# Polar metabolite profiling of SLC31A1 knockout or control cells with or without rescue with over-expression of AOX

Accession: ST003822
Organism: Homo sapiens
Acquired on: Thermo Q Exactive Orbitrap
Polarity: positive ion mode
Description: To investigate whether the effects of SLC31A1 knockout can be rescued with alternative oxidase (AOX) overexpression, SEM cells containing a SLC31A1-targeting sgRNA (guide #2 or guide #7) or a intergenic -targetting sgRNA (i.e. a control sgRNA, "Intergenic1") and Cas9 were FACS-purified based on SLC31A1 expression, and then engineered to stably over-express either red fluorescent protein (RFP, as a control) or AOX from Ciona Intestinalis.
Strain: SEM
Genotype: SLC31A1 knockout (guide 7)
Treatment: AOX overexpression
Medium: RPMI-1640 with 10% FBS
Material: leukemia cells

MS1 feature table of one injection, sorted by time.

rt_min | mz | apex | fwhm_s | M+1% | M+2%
7.98 | 328.103 | 5.4e4 | 15 | - | -
8.01 | 407.080 | 1.6e5 | 31 | - | -
8.01 | 356.108 | 1.5e5 | 39 | - | -
8.01 | 602.155 | 1.4e5 | 33 | - | -
8.01 | 344.089 | 1.4e5 | 9 | - | -
8.01 | 242.066 | 1.4e5 | 31 | - | -
8.01 | 286.103 | 1.3e5 | 24 | - | -
8.01 | 264.107 | 1.1e5 | 39 | - | -
8.01 | 143.045 | 1.1e5 | 43 | - | -
8.01 | 352.123 | 9.8e4 | 75 | - | -
8.01 | 269.077 | 9.5e4 | 28 | - | -
8.01 | 582.127 | 9.3e4 | 27 | - | -
8.01 | 308.097 | 7.0e4 | 10 | - | -
8.01 | 407.128 | 6.9e4 | 34 | - | -
8.03 | 337.087 | 3.4e5 | 7 | - | -
8.03 | 566.133 | 3.4e5 | 19 | 33 | -
8.03 | 193.047 | 3.1e5 | 19 | - | -
8.03 | 215.055 | 2.8e5 | 27 | - | -
8.03 | 258.061 | 2.7e5 | 42 | - | -
8.03 | 188.092 | 2.3e5 | 25 | - | -
8.03 | 230.066 | 2.3e5 | 112 | - | -
8.03 | 196.060 | 2.3e5 | 37 | - | -
8.03 | 185.044 | 2.2e5 | 27 | - | -
8.03 | 336.072 | 2.1e5 | 18 | - | -
8.03 | 214.032 | 1.8e5 | 27 | - | -
8.03 | 261.072 | 1.4e5 | 27 | - | -
8.03 | 364.097 | 1.4e5 | 37 | - | -
8.03 | 156.049 | 1.3e5 | 27 | - | -
8.03 | 267.090 | 1.0e5 | 31 | - | -
8.03 | 399.087 | 9.7e4 | 21 | - | -
8.03 | 383.091 | 9.5e4 | 21 | - | -
8.03 | 291.118 | 9.4e4 | 73 | - | -
8.03 | 335.096 | 8.9e4 | 61 | - | -
8.03 | 346.086 | 8.8e4 | 48 | - | -
8.03 | 158.081 | 8.7e4 | 43 | - | -
8.03 | 181.061 | 7.8e4 | 27 | - | -
8.03 | 572.143 | 7.2e4 | 18 | - | -
8.03 | 240.050 | 6.7e4 | 10 | - | -
8.06 | 304.113 | 3.2e5 | 30 | - | -
8.06 | 260.076 | 3.0e5 | 49 | - | -
8.06 | 142.050 | 2.8e5 | 31 | - | -
8.06 | 192.039 | 2.6e5 | 22 | - | -
8.06 | 403.097 | 2.4e5 | 46 | - | -
8.06 | 291.051 | 1.9e5 | 12 | - | -
8.06 | 305.097 | 1.9e5 | 88 | - | -
8.06 | 357.139 | 1.8e5 | 64 | - | -
8.06 | 192.065 | 1.6e5 | 18 | - | -
8.06 | 124.039 | 1.5e5 | 42 | - | -
8.06 | 482.094 | 1.3e5 | 12 | - | -
8.06 | 308.078 | 1.3e5 | 15 | - | -
8.06 | 211.071 | 1.3e5 | 46 | - | -
8.06 | 199.071 | 1.3e5 | 36 | - | -
8.06 | 176.055 | 1.2e5 | 16 | - | -
8.06 | 205.090 | 1.2e5 | 30 | - | -
8.06 | 334.113 | 1.1e5 | 63 | - | -
8.06 | 158.045 | 1.0e5 | 40 | - | -
8.06 | 203.074 | 9.3e4 | 40 | - | -
8.06 | 287.086 | 8.9e4 | 36 | - | -
8.06 | 290.086 | 8.2e4 | 24 | - | -
8.06 | 347.107 | 8.1e4 | 18 | - | -
8.06 | 413.063 | 7.7e4 | 6 | - | -
8.06 | 203.038 | 7.4e4 | 10 | - | -
8.08 | 160.060 | 2.7e5 | 30 | - | -
8.08 | 315.080 | 2.6e5 | 34 | - | -
8.08 | 90.055 | 2.0e5 | 19 | - | -
8.08 | 379.133 | 2.0e5 | 83 | - | -
8.08 | 295.084 | 1.9e5 | 40 | - | -
8.08 | 227.103 | 1.4e5 | 22 | - | -
8.08 | 147.029 | 1.3e5 | 12 | - | -
8.08 | 358.054 | 1.0e5 | 16 | - | -
8.08 | 313.033 | 9.5e4 | 18 | - | -
8.08 | 139.039 | 8.9e4 | 57 | - | -
8.08 | 152.071 | 8.4e4 | 43 | - | -
8.08 | 385.073 | 6.7e4 | 18 | - | -
8.08 | 244.093 | 6.4e4 | 13 | - | -
8.11 | 216.087 | 3.7e5 | 18 | - | -
8.11 | 405.112 | 1.9e5 | 25 | - | -
8.11 | 106.086 | 1.9e5 | 24 | - | -
8.11 | 307.065 | 1.5e5 | 64 | - | -
8.11 | 513.145 | 1.2e5 | 24 | - | -
8.11 | 290.098 | 1.2e5 | 18 | - | -
8.11 | 236.014 | 1.1e5 | 64 | - | -
8.11 | 273.059 | 1.1e5 | 24 | - | -
8.11 | 96.044 | 8.8e4 | 69 | - | -
8.11 | 264.089 | 8.6e4 | 28 | - | -
8.11 | 155.034 | 7.6e4 | 24 | - | -
8.11 | 304.102 | 6.7e4 | 30 | - | -
8.13 | 333.080 | 1.2e5 | 22 | - | -
8.13 | 410.082 | 1.1e5 | 9 | - | -
8.13 | 374.118 | 1.0e5 | 37 | - | -
8.13 | 387.089 | 7.5e4 | 34 | - | -
8.13 | 395.128 | 5.5e4 | 13 | - | -
8.13 | 274.079 | 5.2e4 | 7 | - | -
8.16 | 173.044 | 1.0e5 | 34 | - | -
8.16 | 123.989 | 8.8e4 | 21 | - | -
8.16 | 303.068 | 8.3e4 | 33 | - | -
8.16 | 488.150 | 7.9e4 | 33 | - | -
8.16 | 345.102 | 7.0e4 | 7 | - | -
8.18 | 366.138 | 1.4e5 | 58 | - | -
8.18 | 516.119 | 9.7e4 | 21 | - | -
8.18 | 203.056 | 9.4e4 | 46 | - | -
8.18 | 243.061 | 8.4e4 | 18 | - | -
8.18 | 134.081 | 8.0e4 | 15 | - | -
8.18 | 423.124 | 7.9e4 | 42 | - | -
8.18 | 666.129 | 7.6e4 | 6 | - | -
8.18 | 359.126 | 6.6e4 | 10 | - | -
8.18 | 154.061 | 5.7e4 | 21 | - | -
8.21 | 141.999 | 3.2e5 | 16 | - | -
8.21 | 270.109 | 2.0e5 | 28 | - | -
8.21 | 329.097 | 1.3e5 | 15 | - | -
8.21 | 361.074 | 7.4e4 | 25 | - | -
8.21 | 331.064 | 5.6e4 | 9 | - | -
8.21 | 279.118 | 5.1e4 | 24 | - | -
8.23 | 332.074 | 2.1e5 | 10 | - | -
8.23 | 348.139 | 8.4e4 | 33 | - | -
8.23 | 314.085 | 6.0e4 | 9 | - | -
8.23 | 318.117 | 5.0e4 | 15 | - | -
8.26 | 166.090 | 3.8e5 | 27 | - | -
8.26 | 343.074 | 6.4e4 | 33 | - | -
8.26 | 289.102 | 6.4e4 | 12 | - | -
8.28 | 340.076 | 1.1e5 | 11 | - | -
8.28 | 209.044 | 6.4e4 | 15 | - | -
8.28 | 308.133 | 5.4e4 | 15 | - | -
8.31 | 346.112 | 1.1e5 | 73 | - | -
8.31 | 432.123 | 1.1e5 | 25 | - | -
8.31 | 403.114 | 4.9e4 | 8 | - | -
8.31 | 303.118 | 4.7e4 | 12 | - | -
8.33 | 178.071 | 3.2e5 | 36 | - | -
8.33 | 584.144 | 1.9e5 | 17 | - | -
8.33 | 344.107 | 8.7e4 | 14 | - | -
8.33 | 186.059 | 6.4e4 | 14 | - | -
8.36 | 231.047 | 1.4e5 | 11 | - | -
8.36 | 349.123 | 1.2e5 | 48 | - | -
8.36 | 431.057 | 1.0e5 | 12 | - | -
8.36 | 314.097 | 8.8e4 | 18 | - | -
8.36 | 225.048 | 8.5e4 | 8 | - | -
8.36 | 384.102 | 8.2e4 | 22 | - | -
8.36 | 263.124 | 5.5e4 | 11 | - | -
8.36 | 374.106 | 5.5e4 | 14 | - | -
8.38 | 197.056 | 1.8e5 | 15 | - | -
8.38 | 595.113 | 8.1e4 | 21 | - | -
8.38 | 274.056 | 7.7e4 | 18 | - | -
8.38 | 346.123 | 5.0e4 | 14 | - | -
8.41 | 156.066 | 1.9e5 | 40 | - | -
8.41 | 338.097 | 1.6e5 | 19 | - | -
8.41 | 391.097 | 1.2e5 | 10 | - | -
8.41 | 512.160 | 9.7e4 | 18 | - | -
8.41 | 328.103 | 9.6e4 | 16 | - | -
8.41 | 157.050 | 7.9e4 | 28 | - | -
8.41 | 205.118 | 7.1e4 | 8 | - | -
8.41 | 502.121 | 6.7e4 | 6 | - | -
8.41 | 390.059 | 5.7e4 | 8 | - | -
8.41 | 167.154 | 5.6e4 | 18 | - | -
8.43 | 174.076 | 3.1e5 | 19 | - | -
8.43 | 310.113 | 2.1e5 | 16 | - | -
8.43 | 196.073 | 1.5e5 | 27 | - | -
8.43 | 124.073 | 1.3e5 | 10 | - | -
8.43 | 446.085 | 9.2e4 | 21 | - | -
8.46 | 296.097 | 3.5e5 | 98 | - | -
8.46 | 218.113 | 2.7e5 | 25 | - | -
8.46 | 363.069 | 2.6e5 | 12 | - | -
8.46 | 88.112 | 1.5e5 | 16 | - | -
8.46 | 532.131 | 1.1e5 | 7 | - | -
8.46 | 333.059 | 9.8e4 | 12 | - | -
8.46 | 196.064 | 9.4e4 | 12 | - | -
8.46 | 556.148 | 7.9e4 | 51 | - | -
8.46 | 362.073 | 6.9e4 | 7 | - | -
8.48 | 132.062 | 2.1e5 | 10 | - | -
8.48 | 358.114 | 1.8e5 | 12 | - | -
8.48 | 276.118 | 1.0e5 | 72 | - | -
8.48 | 394.132 | 8.6e4 | 9 | - | -
8.48 | 531.157 | 7.9e4 | 18 | - | -
8.48 | 385.051 | 5.4e4 | 9 | - | -
8.48 | 393.290 | 4.8e4 | 12 | - | -
8.48 | 510.144 | 4.4e4 | 12 | - | -
8.51 | 114.055 | 3.0e5 | 19 | - | -
8.51 | 176.092 | 1.9e5 | 16 | - | -
8.51 | 244.093 | 1.4e5 | 31 | - | -
8.51 | 424.144 | 8.5e4 | 12 | - | -
8.51 | 293.010 | 6.8e4 | 13 | - | -
8.51 | 359.058 | 6.8e4 | 9 | - | -
8.51 | 395.106 | 5.6e4 | 12 | - | -
8.51 | 409.096 | 5.3e4 | 15 | - | -
8.53 | 293.086 | 3.5e5 | 39 | - | -
8.53 | 110.071 | 2.3e5 | 28 | - | -
8.53 | 524.161 | 1.0e5 | 12 | - | -
8.53 | 568.148 | 8.6e4 | 9 | - | -
8.53 | 177.160 | 7.0e4 | 22 | - | -
8.53 | 216.098 | 6.0e4 | 6 | - | -
8.56 | 290.134 | 7.2e4 | 9 | - | -
8.56 | 462.091 | 6.7e4 | 9 | - | -
8.56 | 313.143 | 5.4e4 | 10 | - | -
8.58 | 294.109 | 2.9e5 | 10 | - | -
8.58 | 227.066 | 2.5e5 | 31 | - | -
8.58 | 211.019 | 9.7e4 | 13 | - | -
8.58 | 351.139 | 8.3e4 | 30 | - | -
8.58 | 157.074 | 7.2e4 | 13 | - | -
8.58 | 375.197 | 7.0e4 | 9 | - | -
8.61 | 135.096 | 3.1e5 | 13 | - | -
8.61 | 280.092 | 2.7e5 | 9 | - | -
